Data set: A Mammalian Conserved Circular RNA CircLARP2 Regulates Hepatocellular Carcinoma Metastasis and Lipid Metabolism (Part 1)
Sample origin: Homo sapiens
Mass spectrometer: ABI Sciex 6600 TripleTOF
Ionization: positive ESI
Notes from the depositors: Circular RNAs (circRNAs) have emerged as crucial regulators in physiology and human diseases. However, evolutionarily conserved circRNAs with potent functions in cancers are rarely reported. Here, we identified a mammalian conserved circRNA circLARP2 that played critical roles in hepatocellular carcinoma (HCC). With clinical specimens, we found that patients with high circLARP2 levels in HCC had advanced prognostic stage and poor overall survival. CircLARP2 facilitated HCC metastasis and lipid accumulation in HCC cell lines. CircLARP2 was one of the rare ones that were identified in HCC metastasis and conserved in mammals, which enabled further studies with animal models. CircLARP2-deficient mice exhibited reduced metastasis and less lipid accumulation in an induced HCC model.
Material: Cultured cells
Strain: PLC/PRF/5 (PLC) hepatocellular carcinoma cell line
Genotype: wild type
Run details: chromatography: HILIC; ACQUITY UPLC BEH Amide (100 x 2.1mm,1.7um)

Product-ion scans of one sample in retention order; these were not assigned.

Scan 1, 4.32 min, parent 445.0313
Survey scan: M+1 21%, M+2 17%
high (> 25 %): 60.0523 147.0683 148.9351 192.9387 192.9582 211.0361 244.0699 244.0787 246.9432 282.9592 282.9734 341.0111 354.9878 355.0090 355.0196

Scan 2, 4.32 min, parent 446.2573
high (> 25 %): 89.0572 103.0358 133.0905 177.1061 225.0783 225.0910 303.1437 383.2108

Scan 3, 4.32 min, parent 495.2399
high (> 25 %): 176.0548 249.0588 376.9373

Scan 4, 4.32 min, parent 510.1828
high (> 25 %): 60.0555 176.0623 210.0513 249.0499 265.0325 452.0623

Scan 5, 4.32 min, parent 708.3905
high (> 25 %): 322.1267 435.2160 435.2424 487.0836 528.1350 530.3204 548.2975 601.3224 619.3325 650.2383 708.4008

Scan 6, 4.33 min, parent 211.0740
high (> 25 %): 56.9655 59.0719 81.0010 108.0098 120.0830

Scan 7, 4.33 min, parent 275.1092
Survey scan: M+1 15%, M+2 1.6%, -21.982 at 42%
high (> 25 %): 84.0790 86.0971 100.0326 158.0374 217.0846 217.1095

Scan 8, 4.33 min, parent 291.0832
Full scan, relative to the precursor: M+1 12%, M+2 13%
high (> 25 %): 100.0706

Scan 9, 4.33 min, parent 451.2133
high (> 25 %): 451.2172
mid (5–25 %): 286.1498 286.1760 320.1323 320.1499 391.1102 393.2056 434.2198

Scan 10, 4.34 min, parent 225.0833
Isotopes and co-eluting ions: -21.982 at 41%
high (> 25 %): 60.0491 83.0015 101.0020 124.0231 149.0468

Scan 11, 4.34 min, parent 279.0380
high (> 25 %): 149.0245
mid (5–25 %): 98.9744 205.9880
low (≤ 5 %): 57.0632 84.0726 86.0907 87.0478 96.0742 110.9771 140.0664 159.0036 196.9157 201.0346 205.9719

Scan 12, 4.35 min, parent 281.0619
high (> 25 %): 43.0294 60.0545
mid (5–25 %): 59.0557 88.0180 116.0447 122.0654 149.0245

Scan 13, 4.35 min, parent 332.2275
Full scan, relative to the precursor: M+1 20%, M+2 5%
high (> 25 %): 118.0835 144.0963 189.1360
mid (5–25 %): 58.0664 60.0545 70.0610 130.0812

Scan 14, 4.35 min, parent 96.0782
high (> 25 %): 80.0491

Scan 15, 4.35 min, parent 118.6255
high (> 25 %): 58.0643 59.0687
mid (5–25 %): 60.0774

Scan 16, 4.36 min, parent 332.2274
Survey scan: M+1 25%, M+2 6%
high (> 25 %): 144.1064 189.1322
mid (5–25 %): 60.0578 120.0816 130.0812 172.1115

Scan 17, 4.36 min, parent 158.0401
high (> 25 %): 40.9597 58.0653
mid (5–25 %): 59.0730 72.0771 72.0878 84.0790 114.0505 118.0895
low (≤ 5 %): 54.9828 55.0536 56.0539 57.8952 70.0597 98.0886 98.0983 98.9576 112.1079 118.0788 140.1094

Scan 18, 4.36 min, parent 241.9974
high (> 25 %): 59.0762 97.0739 113.1010 118.0803 119.0841

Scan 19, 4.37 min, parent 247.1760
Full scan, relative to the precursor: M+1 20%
high (> 25 %): 118.0879
mid (5–25 %): 70.0620 104.1041 104.1141 112.0856 130.0955
low (≤ 5 %): 42.0378 58.0653 60.0555 71.0476 124.0809 136.0672

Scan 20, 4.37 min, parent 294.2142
high (> 25 %): 118.0818

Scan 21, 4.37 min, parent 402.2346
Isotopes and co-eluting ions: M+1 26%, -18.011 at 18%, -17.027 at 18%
high (> 25 %): 103.0372 121.0844 136.0688 176.8687 271.1388 271.1619

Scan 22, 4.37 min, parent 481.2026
high (> 25 %): 156.0352 156.0475 176.8668 230.0620 230.0812 290.0854 320.1072 481.1966

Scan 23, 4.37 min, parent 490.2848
high (> 25 %): 490.3019 490.3486

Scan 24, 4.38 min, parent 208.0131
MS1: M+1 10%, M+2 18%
high (> 25 %): 104.0611 120.0753

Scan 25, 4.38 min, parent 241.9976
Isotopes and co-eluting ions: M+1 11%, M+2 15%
high (> 25 %): 118.0910 212.0969

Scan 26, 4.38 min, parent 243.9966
high (> 25 %): 40.9624 118.0849
mid (5–25 %): 84.0854

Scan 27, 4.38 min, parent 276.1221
high (> 25 %): 114.0520 158.0409 159.0406
mid (5–25 %): 40.9624 85.0248 98.9603 112.0499 115.0491 156.0370 157.0462

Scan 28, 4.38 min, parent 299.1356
high (> 25 %): 156.0458 182.0548
mid (5–25 %): 112.0543 181.4921

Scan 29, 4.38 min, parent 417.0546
high (> 25 %): 94.9274 208.0135
mid (5–25 %): 78.9564 285.1594 286.1569 286.1712

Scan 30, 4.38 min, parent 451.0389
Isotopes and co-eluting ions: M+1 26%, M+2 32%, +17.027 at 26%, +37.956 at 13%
high (> 25 %): 112.8919 208.0176
mid (5–25 %): 94.9206 209.0159 241.9866 242.0019 281.0101 281.0219 282.0027 320.0192
